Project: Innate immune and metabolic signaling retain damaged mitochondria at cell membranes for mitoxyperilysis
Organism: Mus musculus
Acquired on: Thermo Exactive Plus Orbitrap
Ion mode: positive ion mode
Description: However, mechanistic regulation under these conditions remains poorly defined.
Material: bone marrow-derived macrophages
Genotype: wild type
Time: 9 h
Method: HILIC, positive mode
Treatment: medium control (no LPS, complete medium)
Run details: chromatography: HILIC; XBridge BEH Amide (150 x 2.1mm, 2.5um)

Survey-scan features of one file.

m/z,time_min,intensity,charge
72.081,22.30,1.4e6,-
369.249,22.30,1.1e6,1
70.065,22.30,7.8e5,-
143.118,22.30,2.2e5,-
189.134,22.34,2.8e6,1
118.086,22.34,2.4e6,-
615.347,22.34,5.5e5,2
410.568,22.34,4.2e5,3
289.053,22.34,3.5e5,-
175.057,22.34,3.0e5,-
131.090,22.38,2.5e6,1
70.065,22.38,2.4e6,1
191.076,22.38,1.9e6,1
129.102,22.38,1.6e6,1
175.143,22.38,1.5e6,1
102.091,22.38,1.4e6,-
99.092,22.38,8.6e5,-
175.179,22.38,3.8e5,-
311.035,22.38,2.2e5,-
116.070,22.42,1.9e6,1
349.230,22.42,1.4e6,1
133.097,22.42,1.2e6,1
157.108,22.42,5.1e5,-
179.090,22.42,5.0e5,-
258.192,22.42,3.5e5,-
115.086,22.46,3.3e5,-
367.181,22.50,5.7e5,1
371.211,22.50,5.3e5,-
219.082,22.50,5.1e5,-
317.059,22.50,3.7e5,-
175.058,22.50,3.5e5,-
127.098,22.58,2.9e6,1
124.087,22.58,2.9e6,-
87.092,22.58,1.7e6,-
102.055,22.58,1.5e6,-
140.002,22.58,1.5e6,-
112.087,22.58,1.4e6,1
157.975,22.58,1.3e6,-
98.071,22.58,1.1e6,-
98.975,22.58,9.1e5,-
158.012,22.58,7.3e5,-
199.001,22.58,6.8e5,-
159.970,22.58,5.0e5,-
146.092,22.58,4.5e5,-
148.108,22.58,4.4e5,-
128.071,22.58,4.3e5,-
145.097,22.58,4.1e5,-
103.086,22.58,3.4e5,-
75.055,22.58,3.3e5,-
142.035,22.58,2.6e5,-
129.113,22.58,2.6e5,-
181.028,22.58,2.5e5,-
100.076,22.58,2.5e5,-
537.660,22.62,8.5e5,-
309.165,22.62,7.4e5,1
164.139,22.62,2.6e5,-
400.657,22.62,2.5e5,-
476.277,22.66,3.9e5,2
131.118,22.70,1.4e6,-
139.123,22.70,2.8e5,-
347.141,22.74,2.8e6,1
262.128,22.74,8.6e5,1
163.108,22.74,4.3e5,-
467.100,22.74,2.3e5,-
369.123,22.74,2.2e5,-
123.079,22.82,4.4e5,-
98.071,22.86,1.8e6,-
100.063,22.86,5.8e5,-
179.093,22.86,5.4e5,-
85.040,22.86,5.4e5,-
72.068,22.86,4.2e5,-
82.053,22.86,3.2e5,-
99.055,22.86,2.3e5,-
487.213,22.90,3.1e6,1
509.195,22.90,5.5e5,1
298.187,22.90,3.2e5,-
191.128,23.02,5.1e5,-
108.081,23.06,2.3e5,-
123.080,23.10,2.9e5,-
128.118,23.10,2.8e5,-
104.071,23.10,2.2e5,-
164.930,23.22,5.8e5,-
128.953,23.22,4.8e5,-
104.992,23.26,5.4e5,-
113.107,23.26,3.6e5,-
395.711,23.42,8.9e5,2
262.906,23.42,2.8e5,-
275.207,23.42,2.6e5,-
142.948,23.63,7.6e5,-
126.102,23.63,3.8e5,-
85.076,23.91,2.0e6,-
101.071,23.91,1.0e6,-
114.066,23.91,2.3e5,-
133.061,24.20,2.2e5,-
154.977,24.28,3.4e5,-
86.060,24.44,3.3e5,-
102.055,24.48,1.5e6,1
145.097,24.48,4.3e5,-
231.174,24.97,2.9e5,-
171.101,25.41,2.5e5,-
175.985,25.74,5.8e5,-
208.991,25.82,3.3e5,-
685.279,26.06,2.1e6,1
176.092,26.06,3.8e5,-
263.146,26.14,3.1e5,-
344.142,26.18,4.8e5,-
161.024,26.47,3.4e5,-
155.974,26.55,2.6e6,1
173.985,26.55,1.1e6,-
132.958,26.55,2.3e5,-
84.044,26.95,3.8e5,-
89.107,27.20,4.0e5,-
72.081,27.44,1.5e6,1
171.101,27.56,2.2e5,-
185.046,27.64,6.1e5,-
166.052,27.64,3.6e5,-
161.046,27.80,8.4e5,-
243.019,27.80,4.7e5,-
125.025,27.84,1.8e6,1
119.019,27.84,1.4e6,1
183.061,27.84,1.3e6,1
143.038,27.84,8.3e5,-
167.048,27.84,4.5e5,-
82.537,27.88,7.0e5,-
162.030,27.88,4.1e5,-
242.035,27.88,2.8e5,1
143.019,27.92,2.3e6,1
179.040,27.92,4.1e5,-
261.030,27.92,3.7e5,1
101.008,27.96,1.9e6,1
201.072,27.96,1.9e6,1
284.046,27.96,1.2e6,1
302.056,27.96,4.2e5,1
71.029,27.96,4.1e5,-
225.009,27.96,3.1e5,-
165.051,28.00,2.9e6,1
202.056,28.00,9.7e5,1
266.035,28.00,6.4e5,-
163.027,28.00,4.7e5,-
144.020,28.04,3.0e5,-
245.123,28.08,1.1e6,1
82.014,28.08,2.7e5,-
82.998,28.12,6.8e5,-
203.040,28.12,2.5e5,-
343.083,28.12,2.4e5,1
203.069,28.20,2.8e5,-
263.146,29.25,1.1e6,1
240.986,29.33,3.8e5,-
258.997,29.33,3.4e5,-
173.985,29.73,3.1e6,-
132.958,29.73,7.1e5,-
153.979,29.73,5.1e5,-
197.001,29.73,4.0e5,-
232.998,29.73,3.8e5,-
177.980,29.73,2.5e5,-
191.971,29.73,2.2e5,-
300.023,29.77,2.7e5,-
261.100,30.25,4.6e5,1
176.023,30.33,9.3e5,-
256.964,30.33,5.3e5,-
217.049,30.37,4.5e5,-
79.018,30.41,2.2e5,-
180.978,30.70,3.5e5,-
177.007,30.74,7.9e5,-
158.997,30.82,1.6e6,-
116.986,31.02,1.1e6,-
200.023,31.02,7.4e5,-
159.016,31.46,2.7e5,-
188.176,32.72,3.6e5,-
208.191,35.11,7.4e5,-
129.139,36.13,2.4e5,-
269.189,36.25,2.6e5,-
209.096,36.49,2.2e5,-
227.179,36.82,2.5e5,1
104.071,36.86,2.4e5,-
269.247,37.10,1.1e6,-
298.281,37.51,6.7e5,-
312.289,37.84,6.2e5,-
113.060,38.04,5.2e5,-
265.252,38.32,3.4e5,-
259.205,38.65,4.7e5,-
241.195,38.69,2.2e5,-
223.111,39.38,2.5e5,-
99.044,39.42,4.8e5,-
61.048,39.58,1.7e6,-
146.165,39.58,1.1e6,-
129.091,39.58,3.2e5,-
286.273,39.71,6.0e5,-
101.060,40.32,4.1e5,-
157.086,40.52,2.8e5,-
161.024,40.64,5.4e5,-
288.289,40.92,1.6e6,-
119.086,40.92,7.4e5,-
179.107,41.09,3.0e5,-
62.049,41.13,3.0e5,-
315.308,41.37,8.2e5,-
295.262,41.37,3.0e5,-
289.292,41.37,2.9e5,-
168.998,41.41,7.7e5,-
208.991,41.41,3.9e5,-
241.158,41.41,3.1e5,-
133.061,41.45,2.3e5,-
96.995,41.49,2.5e5,-
61.042,41.53,3.2e5,-
273.221,41.53,2.7e5,-
74.060,41.78,2.3e6,-
155.974,41.78,1.9e6,-
87.092,41.78,1.7e6,1
173.985,41.78,9.6e5,-
75.055,41.78,6.4e5,-
76.039,41.78,4.8e5,-
123.080,41.78,3.7e5,-
125.060,41.78,2.5e5,-
161.096,41.82,1.2e6,-
203.106,41.82,5.0e5,-
137.060,41.82,3.9e5,-
87.044,41.86,1.4e6,1
115.075,41.86,6.2e5,-
187.133,41.86,5.6e5,1
141.091,41.86,5.6e5,-
111.080,41.86,4.5e5,-
95.085,41.86,4.3e5,-
125.096,41.86,4.1e5,-
97.065,41.86,4.1e5,-
127.075,41.86,3.9e5,-
81.070,41.86,3.8e5,-
143.107,41.86,3.6e5,-
127.112,41.86,3.2e5,-
85.065,41.86,3.1e5,-
173.117,41.86,3.1e5,-
73.028,41.86,2.8e5,-
159.102,41.86,2.3e5,-
99.080,41.86,2.2e5,-
109.101,41.90,7.0e5,1
179.093,41.90,6.5e5,-
61.029,41.90,5.8e5,-
155.107,41.90,5.1e5,-
191.128,41.90,4.3e5,-
153.091,41.90,3.8e5,-
169.086,41.90,3.7e5,-
139.075,41.90,3.3e5,-
139.112,41.90,3.2e5,-
123.117,41.90,3.0e5,-
171.101,41.90,2.7e5,-
167.106,41.90,2.6e5,-
153.127,41.90,2.6e5,-
69.070,41.90,2.5e5,-
157.122,41.90,2.3e5,-
237.221,41.90,2.2e5,-
85.076,41.94,3.2e6,1
101.071,41.94,1.4e6,-
124.087,41.94,1.1e6,-
83.060,41.94,1.1e6,-
119.082,41.94,9.2e5,-
103.087,41.94,7.0e5,-
126.103,41.94,4.7e5,-
98.071,41.94,4.4e5,-
128.118,41.94,3.7e5,-
87.055,41.94,2.8e5,-
253.216,41.94,2.8e5,-
271.226,41.94,2.8e5,-
255.231,41.94,2.3e5,-
99.055,41.94,2.2e5,-
140.082,41.94,2.2e5,-
189.058,41.98,1.2e6,-
165.021,41.98,1.2e6,-
89.071,41.98,6.6e5,-
147.011,41.98,5.0e5,-
299.257,41.98,3.4e5,-
191.073,41.98,2.7e5,-
229.050,41.98,2.4e5,-
201.160,42.02,2.3e5,-
123.080,42.06,8.1e5,1
100.112,42.06,3.9e5,-
171.138,42.06,3.0e5,-
121.101,42.06,2.8e5,-
135.117,42.06,2.4e5,-
181.122,42.06,2.2e5,-
399.250,42.10,1.2e6,1
276.195,42.10,1.1e6,1
149.060,42.10,9.5e5,-
228.195,42.10,3.9e5,-
291.252,42.10,2.8e5,-
142.159,42.10,2.7e5,-
330.263,42.10,2.6e5,-
195.138,42.10,2.5e5,-
227.200,42.10,2.2e5,-
149.023,42.14,2.7e6,1
199.169,42.14,1.1e6,1
279.158,42.14,9.8e5,1
111.117,42.14,7.1e5,-
158.154,42.14,5.7e5,-
163.076,42.14,3.6e5,-
388.316,42.14,3.4e5,-
304.247,42.14,3.0e5,-
336.310,42.14,2.8e5,-
247.226,42.14,2.3e5,-
172.170,42.14,2.3e5,-
114.091,42.18,1.2e6,1
219.047,42.18,9.2e5,-
290.268,42.18,6.1e5,1
208.169,42.18,4.6e5,-
236.074,42.18,3.3e5,-
209.165,42.18,3.1e5,-
205.086,42.18,2.8e5,-
113.107,42.22,6.0e5,-
288.253,42.22,2.6e5,-
239.081,42.31,2.5e5,-
111.092,42.43,2.0e6,1
125.107,42.47,1.3e6,1
316.211,42.47,2.4e5,-
184.181,42.47,2.2e5,-
122.096,42.55,2.4e6,1
367.132,42.67,2.8e5,1
238.191,42.75,5.8e5,1
210.160,42.80,4.6e5,1
790.557,42.84,2.6e5,-
209.201,42.96,6.8e5,1
195.185,43.04,1.5e6,1
80.948,43.04,4.0e5,-
181.170,43.12,1.8e6,1
274.273,43.16,1.8e6,1
123.079,43.20,2.5e5,-
167.154,43.24,2.8e6,1
266.222,43.29,3.1e5,1
153.139,43.33,2.4e6,1
246.242,43.33,8.0e5,1
242.284,43.45,9.2e5,1
647.457,43.57,2.8e5,-
218.211,43.61,3.9e5,1
181.170,43.86,5.5e5,1
570.915,44.06,1.5e6,1
529.890,44.06,9.6e5,1
547.900,44.06,3.7e5,1
588.926,44.06,3.1e5,1
568.921,44.06,2.4e5,1
611.941,44.06,2.3e5,1
167.154,44.19,1.0e6,1
566.921,44.39,2.5e6,-
144.982,44.39,8.3e5,-
568.920,44.39,5.6e5,-
146.980,44.39,4.0e5,-
527.894,44.39,3.5e5,-
232.998,44.47,6.3e5,-
214.987,44.47,3.7e5,-
199.975,44.47,2.5e5,-
154.990,44.59,2.7e6,-
153.979,44.59,2.3e6,-
174.953,44.59,2.2e6,-
195.005,44.59,1.0e6,-
200.996,44.59,1.0e6,-
163.990,44.59,9.4e5,-
149.940,44.59,9.2e5,-
159.970,44.59,8.7e5,-
196.003,44.59,8.1e5,-
156.975,44.59,7.2e5,-
112.087,44.59,3.6e5,-
